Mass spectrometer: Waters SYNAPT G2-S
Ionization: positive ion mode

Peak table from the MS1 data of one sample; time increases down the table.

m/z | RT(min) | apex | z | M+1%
577.371 | 9.00 | 7.1e4 | - | -
789.504 | 9.00 | 3.2e4 | - | -
597.372 | 9.00 | 2.2e4 | - | -
545.338 | 9.00 | 2.0e4 | - | -
612.046 | 9.00 | 1.6e4 | 3 | 104
681.417 | 9.00 | 1.4e4 | - | -
703.433 | 9.00 | 1.3e4 | - | -
660.745 | 9.00 | 1.1e4 | - | -
607.873 | 9.00 | 8.5e3 | - | -
728.449 | 9.00 | 4.5e3 | - | -
650.417 | 9.06 | 8.8e4 | 2 | 67
745.477 | 9.06 | 4.9e4 | 1 | 47
767.490 | 9.06 | 3.9e4 | - | -
631.395 | 9.06 | 1.6e4 | - | -
840.538 | 9.06 | 1.6e4 | - | -
658.905 | 9.06 | 1.3e4 | - | -
556.361 | 9.06 | 1.2e4 | - | -
756.494 | 9.06 | 1.1e4 | - | -
646.069 | 9.06 | 1.1e4 | 3 | 124
695.101 | 9.06 | 6.7e3 | - | -
709.776 | 9.06 | 5.0e3 | - | -
628.405 | 9.14 | 6.5e4 | - | -
723.464 | 9.14 | 5.1e4 | 2 | 75
818.525 | 9.14 | 1.8e4 | - | -
602.378 | 9.14 | 1.6e4 | - | -
731.451 | 9.14 | 1.4e4 | - | -
617.388 | 9.14 | 1.0e4 | - | -
636.892 | 9.14 | 9.1e3 | 2 | 119
678.438 | 9.14 | 7.8e3 | - | -
609.380 | 9.14 | 5.3e3 | - | -
727.458 | 9.21 | 7.1e4 | 1 | 42
771.484 | 9.21 | 6.0e4 | 1 | 42
679.437 | 9.21 | 5.3e4 | - | -
683.431 | 9.21 | 3.5e4 | - | -
774.498 | 9.21 | 2.9e4 | 1 | 49
796.512 | 9.21 | 2.4e4 | - | -
815.510 | 9.21 | 2.4e4 | - | -
687.924 | 9.21 | 1.0e4 | - | -
665.751 | 9.21 | 9.2e3 | - | -
650.740 | 9.21 | 8.8e3 | 3 | 111
